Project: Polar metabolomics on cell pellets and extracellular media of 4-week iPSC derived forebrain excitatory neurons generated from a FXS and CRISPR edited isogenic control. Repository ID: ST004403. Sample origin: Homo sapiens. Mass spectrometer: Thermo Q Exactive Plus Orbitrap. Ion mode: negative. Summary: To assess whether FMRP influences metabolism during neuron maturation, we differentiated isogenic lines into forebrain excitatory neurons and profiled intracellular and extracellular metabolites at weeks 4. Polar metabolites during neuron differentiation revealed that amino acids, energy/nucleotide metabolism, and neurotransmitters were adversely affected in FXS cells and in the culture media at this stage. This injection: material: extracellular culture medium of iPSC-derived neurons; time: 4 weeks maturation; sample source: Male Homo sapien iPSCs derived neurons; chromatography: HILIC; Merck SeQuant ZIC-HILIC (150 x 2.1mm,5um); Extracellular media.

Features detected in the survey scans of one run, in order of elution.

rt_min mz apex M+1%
9.53 195.067 9.5e4 -
9.53 127.014 9.3e4 -
9.53 154.983 9.0e4 -
9.53 174.030 9.0e4 -
9.53 76.987 8.9e4 -
9.53 165.066 8.9e4 -
9.53 164.057 8.5e4 -
9.53 263.105 8.3e4 -
9.53 217.109 8.3e4 -
9.53 224.058 8.1e4 -
9.53 119.048 8.1e4 -
9.53 112.003 8.0e4 -
9.53 198.041 7.5e4 -
9.53 228.053 7.0e4 -
9.53 101.034 6.8e4 -
9.53 283.132 5.9e4 -
9.53 309.122 5.8e4 -
9.53 226.092 5.8e4 -
9.53 286.106 5.7e4 -
9.53 292.096 5.7e4 -
9.53 247.084 5.5e4 -
9.53 335.138 5.5e4 -
9.54 231.089 1.1e5 -
9.54 248.079 7.3e4 -
9.56 203.093 3.9e5 -
9.56 191.057 3.7e5 -
9.56 146.054 3.5e5 -
9.56 110.024 3.3e5 -
9.56 158.071 3.0e5 -
9.56 211.073 3.0e5 -
9.56 132.019 2.7e5 -
9.56 215.017 2.4e5 -
9.56 172.051 2.4e5 -
9.56 149.035 2.3e5 -
9.56 185.046 2.3e5 -
9.56 95.060 2.2e5 -
9.56 215.093 2.1e5 -
9.56 218.068 2.1e5 -
9.56 154.995 2.0e5 -
9.56 118.004 2.0e5 -
